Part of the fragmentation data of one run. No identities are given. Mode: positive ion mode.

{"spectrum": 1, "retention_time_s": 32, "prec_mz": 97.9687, "peak_list": [[74.953,6],[77.001,11],[77.997,20],[82.997,20],[85.890,8],[86.008,8],[86.953,7],[87.004,100],[88.006,14],[96.010,57],[97.969,21]]}

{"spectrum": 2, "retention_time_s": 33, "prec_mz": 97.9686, "peak_list": [[78.000,37],[82.995,8],[86.009,23],[87.005,100],[90.948,7],[96.009,12],[97.968,29]]}

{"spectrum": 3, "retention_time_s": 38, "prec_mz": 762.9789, "peak_list": [[270.920,16],[373.959,10],[393.967,15],[443.900,11],[517.998,12],[539.999,23],[602.024,22],[603.031,11],[675.975,14],[677.962,36],[678.971,11],[695.977,47],[696.965,10],[721.962,36],[737.981,12],[739.963,100],[740.980,27],[741.967,12]]}

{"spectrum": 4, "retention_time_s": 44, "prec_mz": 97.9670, "peak_list": [[77.999,38],[80.972,5],[84.952,6],[86.951,10],[87.004,100],[89.002,13],[96.009,34],[97.969,6]]}

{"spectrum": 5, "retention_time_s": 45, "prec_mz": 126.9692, "peak_list": [[84.960,100],[102.968,6],[104.976,7],[113.946,8],[113.964,9],[115.953,7],[116.969,14],[120.978,8],[126.968,5]]}

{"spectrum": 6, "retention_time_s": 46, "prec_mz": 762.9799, "peak_list": [[393.973,19],[457.991,17],[476.012,12],[519.998,11],[537.999,12],[540.002,12],[602.023,25],[622.035,17],[677.964,31],[695.965,24],[697.937,9],[697.968,9],[721.955,54],[722.960,10],[738.941,12],[739.961,100],[740.967,22],[741.956,17]]}

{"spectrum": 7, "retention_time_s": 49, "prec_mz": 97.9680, "peak_list": [[74.953,12],[76.995,9],[77.999,40],[87.004,100],[96.011,21],[97.969,17]]}

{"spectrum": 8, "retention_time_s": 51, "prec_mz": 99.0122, "peak_list": [[77.999,8],[82.998,17],[87.003,100],[88.007,8],[90.947,12],[96.010,44],[97.008,22]]}

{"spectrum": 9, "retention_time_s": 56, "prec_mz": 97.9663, "peak_list": [[77.998,39],[86.010,11],[87.003,100],[96.008,39],[97.969,25]]}

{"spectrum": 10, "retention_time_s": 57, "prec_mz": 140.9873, "peak_list": [[95.975,3],[96.077,3],[96.964,5],[97.969,100],[113.963,30],[115.984,5],[118.939,6],[118.972,3],[126.972,4],[128.966,3],[129.984,3],[131.975,11]]}

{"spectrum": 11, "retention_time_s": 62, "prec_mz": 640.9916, "peak_list": [[222.999,70],[241.067,58],[359.282,49],[431.862,42],[441.156,100],[450.673,63],[477.866,53],[492.234,58],[536.765,53],[559.027,56],[569.575,51],[571.659,51],[596.895,44],[597.978,49],[602.046,56],[617.959,49],[620.644,49],[622.045,53]]}

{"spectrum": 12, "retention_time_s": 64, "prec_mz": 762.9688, "peak_list": [[164.980,10],[195.915,9],[291.935,8],[373.958,12],[475.996,12],[477.991,11],[602.026,25],[622.016,11],[675.990,11],[677.321,10],[677.975,36],[678.963,15],[695.978,31],[721.967,29],[722.950,12],[737.972,14],[739.968,100],[740.963,19]]}

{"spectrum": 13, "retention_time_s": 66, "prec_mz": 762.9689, "peak_list": [[163.000,10],[174.975,14],[208.921,10],[243.941,11],[393.970,14],[423.854,10],[520.005,10],[540.000,34],[602.017,45],[677.967,32],[695.900,12],[695.979,52],[721.954,58],[722.960,12],[723.096,11],[739.967,100],[740.959,20],[741.984,13]]}

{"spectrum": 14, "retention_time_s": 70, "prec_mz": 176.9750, "peak_list": [[106.849,35],[114.986,52],[118.067,32],[119.047,59],[119.112,63],[124.998,26],[128.950,77],[128.988,26],[130.999,27],[132.099,36],[135.926,31],[149.010,43],[152.997,25],[155.018,35],[155.990,54],[158.001,51],[158.964,100],[159.968,42]]}

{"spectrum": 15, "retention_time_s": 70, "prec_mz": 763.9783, "peak_list": [[174.982,15],[287.950,14],[312.956,12],[415.977,22],[448.107,14],[454.662,13],[477.985,18],[540.006,30],[602.016,57],[622.026,29],[677.966,50],[695.978,36],[721.958,51],[722.982,21],[723.944,17],[737.976,14],[739.967,100],[740.967,26]]}

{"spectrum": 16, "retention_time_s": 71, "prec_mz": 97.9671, "peak_list": [[78.001,32],[79.015,16],[81.960,11],[86.005,9],[87.003,100],[90.949,22],[95.009,12],[96.010,45],[97.970,31]]}

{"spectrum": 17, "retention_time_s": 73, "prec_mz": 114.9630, "peak_list": [[90.948,100],[92.952,10],[100.943,58],[103.090,10]]}

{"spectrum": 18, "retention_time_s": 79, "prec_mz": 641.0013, "peak_list": [[201.927,18],[305.903,19],[310.938,34],[348.246,27],[362.825,38],[386.741,24],[428.303,25],[462.946,23],[486.799,27],[518.000,18],[521.870,18],[567.654,18],[569.920,27],[580.710,25],[580.877,30],[589.378,27],[602.026,39],[641.010,100]]}

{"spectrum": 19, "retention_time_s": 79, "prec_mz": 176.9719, "peak_list": [[118.086,66],[120.912,43],[128.951,85],[129.973,42],[132.104,64],[133.925,31],[135.086,27],[141.934,55],[154.013,55],[156.967,40],[158.003,43],[158.961,100],[159.944,66],[170.921,33],[172.974,52],[176.975,39]]}

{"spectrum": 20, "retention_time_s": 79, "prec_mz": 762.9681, "peak_list": [[331.956,12],[347.795,9],[351.960,10],[393.962,13],[487.902,8],[537.996,7],[540.009,13],[544.045,9],[564.883,10],[598.039,10],[598.555,8],[602.027,10],[677.973,29],[680.609,8],[695.971,35],[721.954,76],[739.964,100],[740.953,18]]}

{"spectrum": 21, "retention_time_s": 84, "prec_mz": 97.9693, "peak_list": [[77.999,18],[79.002,5],[86.006,10],[87.004,100],[89.943,6],[95.011,6],[96.010,45],[97.968,10]]}

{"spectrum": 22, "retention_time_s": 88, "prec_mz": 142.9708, "peak_list": [[84.958,4],[88.929,4],[97.969,100],[98.969,16],[113.963,49],[114.968,11],[115.944,4],[115.980,5],[117.983,4],[118.943,7],[120.026,3],[121.966,3],[131.972,10]]}

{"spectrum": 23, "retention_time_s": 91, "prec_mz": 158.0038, "peak_list": [[78.996,7],[95.973,13],[106.991,100],[112.976,12],[114.971,43],[116.975,53],[117.937,10],[124.998,15],[127.093,11],[128.951,54],[133.949,13],[135.945,42],[139.963,11],[140.965,10],[141.958,21],[146.962,35],[153.956,12],[158.005,47]]}

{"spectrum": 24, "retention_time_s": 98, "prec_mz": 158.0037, "peak_list": [[83.049,8],[89.937,10],[95.970,11],[106.992,55],[107.950,11],[114.971,34],[115.971,8],[116.980,37],[117.935,15],[125.003,46],[128.931,10],[128.951,100],[134.989,9],[135.945,42],[145.939,22],[146.960,15],[153.957,10],[158.001,88]]}

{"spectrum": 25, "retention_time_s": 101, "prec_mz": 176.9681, "peak_list": [[84.963,21],[91.056,25],[114.968,18],[116.974,49],[119.048,100],[128.926,17],[128.950,16],[131.003,21],[144.978,13],[153.955,13],[155.975,18],[158.965,57],[159.965,18],[160.076,20],[170.958,11]]}

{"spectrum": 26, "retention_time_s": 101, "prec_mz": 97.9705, "peak_list": [[78.000,27],[81.937,6],[82.996,8],[87.004,100],[89.002,8],[95.011,7],[96.009,65],[97.969,27]]}

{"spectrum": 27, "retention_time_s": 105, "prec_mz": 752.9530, "peak_list": [[129.051,14],[186.959,9],[222.978,11],[272.939,11],[331.962,11],[382.014,10],[417.987,11],[519.222,12],[539.997,13],[582.018,10],[602.027,21],[607.961,10],[622.015,9],[628.077,9],[711.924,21],[729.933,100],[730.949,18],[731.929,45]]}

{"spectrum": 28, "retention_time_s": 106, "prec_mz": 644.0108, "peak_list": [[410.914,3],[414.022,4],[434.696,3],[497.015,4],[500.744,3],[509.026,3],[513.753,4],[530.646,4],[542.144,3],[552.026,5],[577.981,4],[602.065,4],[606.268,3],[639.975,4],[641.000,12],[641.519,5],[642.030,4],[644.014,100]]}

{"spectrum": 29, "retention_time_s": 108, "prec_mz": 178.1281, "peak_list": [[91.056,13],[100.109,5],[119.047,46],[122.019,7],[128.947,9],[135.924,5],[150.018,7],[158.962,10],[160.916,7],[174.981,5],[178.124,100]]}

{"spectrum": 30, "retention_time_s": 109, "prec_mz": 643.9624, "peak_list": [[225.005,34],[230.840,44],[253.913,32],[254.925,34],[332.976,26],[344.741,25],[395.699,24],[396.749,24],[505.771,29],[514.704,29],[550.192,25],[562.006,36],[568.576,57],[578.662,32],[582.123,28],[602.016,100],[641.010,44],[642.012,28]]}

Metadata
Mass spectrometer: maXis
Study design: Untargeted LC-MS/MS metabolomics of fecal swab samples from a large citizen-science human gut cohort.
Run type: blank
Dataset: AmericanGut3K dataset
Keywords: Fecal
